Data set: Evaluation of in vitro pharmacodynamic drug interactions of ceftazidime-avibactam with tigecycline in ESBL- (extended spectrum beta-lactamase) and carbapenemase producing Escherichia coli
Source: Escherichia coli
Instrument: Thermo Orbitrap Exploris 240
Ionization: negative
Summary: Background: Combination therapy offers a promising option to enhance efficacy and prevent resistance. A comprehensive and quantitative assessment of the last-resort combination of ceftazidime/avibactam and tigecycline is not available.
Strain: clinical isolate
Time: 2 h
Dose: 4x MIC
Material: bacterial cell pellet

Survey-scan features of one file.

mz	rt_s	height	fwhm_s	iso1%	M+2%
310.9486	451	6.7e4	8	-	-
337.8985	451	6.3e4	18	-	-
70.9461	451	1.3e5	14	-	-
356.9157	451	9.7e4	12	-	-
60.0173	452	1.7e6	2	-	-
314.9579	452	1.3e6	6	-	-
293.1760	452	1.2e6	15	-	-
180.0668	452	1.1e6	6	9	-
250.9817	452	7.4e5	14	4	37
185.0836	452	6.3e5	6	-	-
196.9945	452	1.9e5	13	-	-
321.9509	452	1.6e5	4	-	-
300.0410	452	1.4e5	4	-	-
241.0014	452	1.3e5	14	-	-
317.9528	452	1.2e5	6	-	-
319.9541	452	1.1e5	4	-	-
368.0383	452	1.0e5	7	-	-
211.9314	452	8.7e4	3	-	-
308.9377	452	8.4e4	6	-	-
306.0768	452	8.4e4	12	-	-
203.1040	452	8.1e4	5	-	-
256.9612	452	8.1e4	8	-	-
246.0426	452	7.8e4	5	-	-
264.0643	452	6.9e4	4	-	-
302.0379	452	6.9e4	4	-	-
166.0545	452	6.8e4	10	-	-
198.9545	453	1.6e6	14	-	-
92.9281	453	1.5e6	15	-	-
280.0096	453	9.3e5	11	-	-
222.0636	453	8.7e5	6	3	32
282.0068	453	7.5e5	11	12	-
108.9021	453	4.2e5	31	-	-
197.9581	453	3.9e5	14	-	-
215.0330	453	3.4e5	13	12	33
260.0194	453	2.6e5	7	-	-
173.0044	453	2.4e5	9	-	-
199.0458	453	2.3e5	9	-	-
231.0720	453	2.1e5	7	-	-
234.9312	453	2.1e5	16	-	-
244.0455	453	2.0e5	6	-	-
431.1273	453	1.9e5	7	18	38
96.9222	453	1.9e5	13	-	-
169.0604	453	1.6e5	6	-	-
251.9453	453	1.5e5	14	-	-
277.9779	453	1.5e5	14	-	-
307.0938	453	1.4e5	6	-	-
318.9520	453	1.1e5	7	-	-
154.0607	453	1.1e5	9	-	-
276.0570	453	1.1e5	7	-	-
323.9486	453	1.0e5	6	-	-
328.1688	453	9.9e4	13	-	-
72.9432	453	9.1e4	11	-	-
236.9282	453	9.1e4	16	-	-
280.9380	453	9.0e4	16	-	-
287.9116	453	8.9e4	18	-	-
251.9812	453	8.5e4	12	-	-
273.9896	453	8.1e4	10	-	-
173.9576	453	7.7e4	17	-	-
379.9096	453	7.5e4	14	-	-
133.0522	453	9.2e5	3	-	-
229.0831	453	7.3e5	6	9	-
129.0388	453	2.5e5	4	-	-
199.9540	453	1.5e5	14	18	-
253.9418	453	1.2e5	15	-	-
268.9015	453	1.1e5	15	-	-
236.1055	453	1.1e5	14	-	-
324.9449	453	8.6e4	17	-	-
186.0900	454	2.1e5	3	-	-
170.9114	454	1.4e5	41	-	-
185.0569	454	1.1e5	6	-	-
186.0934	454	8.1e4	4	-	-
257.9248	455	2.1e5	14	-	-
315.9052	455	6.8e4	18	-	-
117.0195	455	1.2e6	5	5	-
333.9159	455	9.6e4	15	-	-
302.9281	455	9.3e4	13	-	-
145.0508	455	9.0e4	13	-	-
233.9243	455	8.1e4	16	-	-
292.9460	455	7.9e4	14	-	-
275.9354	456	1.4e5	15	-	-
60.0173	456	1.6e6	2	-	-
204.0879	456	2.0e5	7	-	-
136.8633	456	1.2e5	6	-	-
89.0245	457	7.1e5	14	-	-
133.8872	458	1.4e5	18	-	-
224.0405	458	2.8e5	4	-	-
209.9343	458	2.5e5	20	-	-
223.0442	458	9.1e4	4	-	-
211.9313	458	7.6e4	4	-	-
164.0719	458	6.7e4	37	-	-
164.8397	459	1.9e6	4	-	-
164.8362	459	6.3e5	3	-	-
302.0177	459	9.7e4	4	-	-
159.9056	459	1.3e6	3	-	-
166.8367	459	4.9e5	17	-	-
194.9060	459	2.1e5	12	-	-
249.1264	459	7.0e4	4	-	-
156.0435	460	1.4e6	6	4	37
176.9812	460	2.5e5	45	-	-
178.9784	460	1.2e5	45	-	-
